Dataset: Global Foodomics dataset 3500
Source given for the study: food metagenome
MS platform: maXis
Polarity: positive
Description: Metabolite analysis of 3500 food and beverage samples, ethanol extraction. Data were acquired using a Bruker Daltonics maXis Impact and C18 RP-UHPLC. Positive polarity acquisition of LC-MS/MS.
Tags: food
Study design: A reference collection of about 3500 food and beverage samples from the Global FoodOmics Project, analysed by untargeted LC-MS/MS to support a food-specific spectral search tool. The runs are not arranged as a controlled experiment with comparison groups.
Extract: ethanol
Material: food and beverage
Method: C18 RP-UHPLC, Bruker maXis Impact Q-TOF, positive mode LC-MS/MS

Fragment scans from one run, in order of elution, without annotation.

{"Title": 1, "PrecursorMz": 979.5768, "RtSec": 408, "mz": [502.2930, 478.2935, 361.2741, 337.2745, 503.2968, 479.2966, 484.2822, 362.2776, 460.2827, 338.2780, 216.0623, 485.2873, 330.2809, 287.2365, 504.2982, 461.2841], "intensity": [999, 722, 610, 590, 295, 199, 185, 151, 151, 134, 89, 60, 53, 53, 47, 41]}

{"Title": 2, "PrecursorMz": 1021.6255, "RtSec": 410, "mz": [520.3400, 521.3432, 184.0731, 104.1069, 522.3457], "intensity": [999, 279, 132, 58, 52]}

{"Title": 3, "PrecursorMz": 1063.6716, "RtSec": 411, "mz": [520.3402, 544.3399, 184.0731, 521.3420, 542.3206, 545.3436, 104.1064, 1063.6689, 483.2496, 543.3242, 566.3226, 546.3441, 526.3303, 502.3298], "intensity": [999, 989, 435, 316, 313, 280, 266, 207, 110, 79, 78, 69, 57, 46]}

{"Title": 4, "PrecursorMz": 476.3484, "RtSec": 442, "mz": [114.0660, 476.3505, 337.2749, 115.0671], "intensity": [999, 522, 81, 65]}

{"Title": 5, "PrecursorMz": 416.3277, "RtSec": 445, "mz": [114.0661, 155.0112, 137.0442, 115.0711, 184.0728], "intensity": [999, 102, 62, 59, 48]}

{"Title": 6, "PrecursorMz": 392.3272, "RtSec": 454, "mz": [360.3022, 361.3043, 392.3244, 332.3043, 184.0749, 114.0628, 289.2629, 107.0864, 362.3083, 279.2881, 290.2729], "intensity": [999, 350, 265, 173, 119, 84, 70, 66, 55, 49, 47]}

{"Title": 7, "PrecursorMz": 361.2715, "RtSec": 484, "mz": [361.2729, 139.0745, 152.0827, 198.1279, 292.2995, 98.9751, 126.0679, 334.3251], "intensity": [999, 797, 372, 367, 352, 300, 202, 200]}

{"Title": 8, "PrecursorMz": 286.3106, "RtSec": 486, "mz": [284.3306, 201.0517], "intensity": [999, 42]}

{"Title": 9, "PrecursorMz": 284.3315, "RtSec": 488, "mz": [284.3315, 201.0578, 282.2794], "intensity": [999, 73, 43]}

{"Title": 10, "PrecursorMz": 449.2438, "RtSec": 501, "mz": [434.3382, 390.3462, 137.0444, 435.3409, 352.2999, 388.3320, 406.3490, 114.0661, 154.9403, 447.3585, 172.9511, 391.3525, 432.3208, 389.3434, 190.9605, 136.0604, 363.3021, 335.0066, 152.0836, 446.3461], "intensity": [999, 264, 255, 245, 164, 157, 134, 95, 69, 68, 65, 61, 59, 59, 57, 53, 51, 50, 42, 41]}

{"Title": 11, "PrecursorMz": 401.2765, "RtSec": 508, "mz": [298.2600, 240.2687, 401.2775, 299.2612, 116.0162, 116.0526, 252.2681, 281.2297, 264.2697, 384.2549, 241.2712, 130.0502, 162.0218, 255.2128, 238.2534], "intensity": [999, 415, 270, 244, 107, 103, 95, 85, 83, 74, 73, 59, 50, 49, 45]}

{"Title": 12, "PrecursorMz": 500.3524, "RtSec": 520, "mz": [500.3523, 352.2981, 353.3042, 361.2738, 497.5812, 283.2616], "intensity": [999, 100, 62, 46, 44, 38]}

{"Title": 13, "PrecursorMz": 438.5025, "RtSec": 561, "mz": [438.5031, 436.3991, 214.2511], "intensity": [999, 43, 15]}

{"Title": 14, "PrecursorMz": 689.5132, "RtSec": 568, "mz": [689.5151, 184.0738, 549.4898, 550.4874, 463.3547, 687.5026, 262.2512], "intensity": [999, 221, 206, 61, 27, 15, 15]}

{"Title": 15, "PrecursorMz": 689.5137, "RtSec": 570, "mz": [689.5162, 184.0732, 549.4888, 550.4948, 686.9568, 686.4543, 463.3513, 117.0926, 686.4197, 551.4996], "intensity": [999, 310, 258, 115, 69, 46, 42, 33, 27, 24]}

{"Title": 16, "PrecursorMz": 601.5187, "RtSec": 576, "mz": [601.5174, 598.3911, 95.0850, 598.9017, 265.2513, 247.2432, 97.1016, 161.1315, 109.1002, 111.1136, 137.1339, 107.0843, 123.1187, 81.0706, 135.1160, 599.4061, 263.2350, 151.1492, 121.1029, 153.1274, 149.1334], "intensity": [999, 157, 138, 133, 128, 104, 91, 79, 77, 73, 70, 70, 63, 62, 62, 61, 58, 50, 49, 49, 41]}

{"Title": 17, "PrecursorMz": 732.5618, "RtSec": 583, "mz": [595.4726, 184.0731, 596.4775, 729.4977, 728.9963, 552.4962, 335.2591, 261.2226, 304.2616, 553.4998, 185.0740, 730.5430, 262.2563, 280.2657, 570.5096, 95.0856, 93.0692], "intensity": [999, 590, 273, 122, 113, 111, 89, 77, 75, 59, 55, 51, 47, 46, 45, 42, 42]}

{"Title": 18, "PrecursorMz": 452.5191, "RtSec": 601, "mz": [452.5199, 450.4084, 434.3351, 395.3895, 322.3213, 435.3348], "intensity": [999, 118, 32, 28, 19, 19]}

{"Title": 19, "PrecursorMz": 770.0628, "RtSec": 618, "mz": [184.0732, 196.0732, 758.5687, 721.4745, 603.5320, 197.0742, 146.9798, 597.4885, 185.0755, 722.4860], "intensity": [999, 477, 86, 61, 60, 58, 54, 50, 49, 45]}

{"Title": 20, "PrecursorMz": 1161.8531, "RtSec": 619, "mz": [184.0727, 780.5511, 758.5697, 806.5657, 781.5548, 759.5731, 784.5857, 721.4799, 807.5651, 146.9818, 785.5906, 309.2796, 185.0775, 782.5603, 747.4867, 597.4846, 722.4807, 623.5050, 808.5771], "intensity": [999, 567, 387, 289, 250, 180, 167, 144, 106, 100, 96, 93, 71, 69, 68, 66, 63, 47, 40]}

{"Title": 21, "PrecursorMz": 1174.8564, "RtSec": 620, "mz": [184.0734, 806.5667, 784.5872, 780.5515, 807.5701, 758.5704, 781.5568, 785.5873, 747.4944, 623.5067, 146.9819, 721.4780, 808.5709, 759.5743, 309.2795, 748.4985, 185.0774, 597.4855, 786.5932, 86.0960], "intensity": [999, 488, 381, 313, 245, 179, 171, 157, 128, 104, 92, 77, 73, 70, 66, 60, 58, 46, 43, 40]}

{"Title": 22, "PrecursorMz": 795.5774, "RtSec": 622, "mz": [184.0735, 196.0740, 146.9812, 784.5848, 747.4950, 623.5010, 502.3373, 748.4996, 785.5878, 185.0765, 624.5012, 601.5190, 780.5495, 602.5223], "intensity": [999, 213, 194, 186, 161, 160, 97, 86, 77, 76, 58, 56, 52, 47]}

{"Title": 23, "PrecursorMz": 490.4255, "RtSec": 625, "mz": [151.0774, 168.1029, 152.0811, 242.2813], "intensity": [999, 263, 157, 157]}

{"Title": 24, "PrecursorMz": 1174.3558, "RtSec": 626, "mz": [184.0732, 806.5674, 784.5854, 780.5495, 807.5667, 758.5694, 785.5880, 747.4970, 309.2779, 781.5558, 808.5721, 146.9822, 721.4823, 759.5755, 623.4991, 185.0786, 748.5031], "intensity": [999, 424, 345, 237, 212, 172, 128, 118, 117, 100, 87, 78, 68, 65, 60, 57, 42]}

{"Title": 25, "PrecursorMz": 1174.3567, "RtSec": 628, "mz": [184.0729, 806.5666, 784.5878, 780.5531, 807.5708, 785.5875, 758.5693, 781.5519, 747.4935, 146.9815, 309.2788, 759.5709, 721.4778, 808.5736, 748.4987, 185.0767, 623.4993], "intensity": [999, 479, 312, 237, 219, 189, 177, 137, 129, 123, 114, 78, 69, 68, 58, 52, 52]}

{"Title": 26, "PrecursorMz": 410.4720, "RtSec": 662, "mz": [410.4719, 408.4216], "intensity": [999, 46]}

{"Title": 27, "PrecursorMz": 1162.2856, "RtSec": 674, "mz": [1162.2843, 309.2795, 310.2838, 1159.8077, 1159.3015, 1160.3120, 184.0724], "intensity": [999, 920, 243, 84, 74, 56, 53]}

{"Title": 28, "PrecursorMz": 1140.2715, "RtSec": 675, "mz": [1140.2721, 309.2787, 310.2812, 1137.2893, 1137.7959, 1138.2990], "intensity": [999, 841, 263, 82, 80, 66]}

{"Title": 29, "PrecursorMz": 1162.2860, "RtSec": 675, "mz": [1162.2861, 309.2792, 310.2819, 1159.8066, 1159.3110, 1160.3113, 265.2562, 184.0750], "intensity": [999, 892, 184, 81, 66, 54, 43, 39]}

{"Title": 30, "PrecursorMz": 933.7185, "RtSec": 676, "mz": [933.7168, 931.1173, 931.6258, 930.6177, 932.1402, 335.2211, 766.5360, 767.5385, 164.0065, 723.4867, 308.0594, 653.4951, 603.5282, 326.0639], "intensity": [999, 939, 753, 694, 599, 125, 120, 55, 54, 49, 47, 45, 44, 43]}

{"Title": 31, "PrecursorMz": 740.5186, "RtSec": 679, "mz": [603.5345, 604.5372, 265.2534, 164.0083, 740.5200, 599.5037, 308.2927, 339.2903, 577.5168, 120.9665], "intensity": [999, 255, 103, 90, 63, 61, 51, 50, 48, 46]}

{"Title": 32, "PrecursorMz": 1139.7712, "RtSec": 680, "mz": [309.2791, 1139.7684, 310.2817, 1137.7820, 1138.2644, 265.2520, 1137.2919, 133.0858], "intensity": [999, 742, 206, 65, 58, 56, 52, 41]}

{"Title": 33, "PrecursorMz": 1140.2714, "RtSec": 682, "mz": [309.2788, 1140.2662, 310.2831, 1137.2853, 1138.2988, 1137.7860, 265.2567, 1052.1785, 1052.6890, 1138.7668], "intensity": [999, 992, 231, 89, 72, 70, 52, 50, 46, 42]}

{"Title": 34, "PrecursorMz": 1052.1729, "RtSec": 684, "mz": [1052.1766, 309.2789, 310.2843, 1049.6877, 972.6314, 481.2646, 973.1186, 311.2818, 973.6390], "intensity": [999, 489, 122, 39, 35, 34, 29, 24, 21]}

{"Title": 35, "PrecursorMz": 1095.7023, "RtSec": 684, "mz": [1095.7012, 309.2784, 310.2810, 1007.6453, 265.2548, 1008.1455, 1008.6482, 1093.7268, 133.0843, 701.4757, 1017.1573, 1093.2244, 311.2863, 613.4371, 1085.2152, 1016.6362, 745.5316, 1010.1540, 569.3137], "intensity": [999, 698, 170, 70, 61, 58, 58, 53, 51, 44, 40, 40, 36, 35, 33, 33, 31, 31, 30]}

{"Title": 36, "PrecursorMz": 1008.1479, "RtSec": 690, "mz": [1008.1482, 309.2785, 310.2817, 1005.1653, 1005.6711, 920.0919, 920.5947, 265.2513, 309.2060, 121.1006, 929.0897, 941.6082, 393.2041, 1006.1909, 569.3069, 942.6025, 964.1262, 177.1136, 701.4814, 133.0882], "intensity": [999, 340, 89, 32, 29, 27, 26, 23, 23, 22, 22, 18, 18, 17, 17, 17, 17, 17, 16, 15]}

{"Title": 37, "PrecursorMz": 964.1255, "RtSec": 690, "mz": [964.1238, 309.2786, 960.6590, 961.1629, 961.6624, 960.1363, 310.2823, 962.1608, 265.2505, 701.4785, 177.1100, 133.0824, 959.6546], "intensity": [999, 356, 210, 204, 157, 135, 97, 56, 25, 21, 19, 19, 16]}

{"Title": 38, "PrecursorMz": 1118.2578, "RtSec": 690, "mz": [1118.2559, 309.2789, 310.2849, 1030.1609, 1030.6678, 1115.7749, 1116.2380, 311.2865, 1031.1594, 806.5669], "intensity": [999, 646, 138, 80, 65, 40, 39, 38, 38, 33]}

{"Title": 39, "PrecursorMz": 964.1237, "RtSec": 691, "mz": [964.1235, 309.2798, 961.1592, 960.6584, 960.1451, 961.6583, 310.2826, 962.1636, 613.4283, 885.5730, 702.4810, 261.1339, 265.2507, 393.2163, 960.0754, 133.0812, 135.1133, 569.3951, 570.4127], "intensity": [999, 327, 171, 169, 116, 115, 63, 55, 25, 19, 18, 18, 17, 17, 17, 15, 14, 14, 14]}

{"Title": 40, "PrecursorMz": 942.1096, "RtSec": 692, "mz": [942.1093, 309.2792, 310.2813, 133.0861, 939.6330, 265.2502, 939.1369, 907.0803, 393.2159, 311.2891, 897.5923], "intensity": [999, 338, 85, 34, 30, 27, 23, 18, 17, 15, 14]}
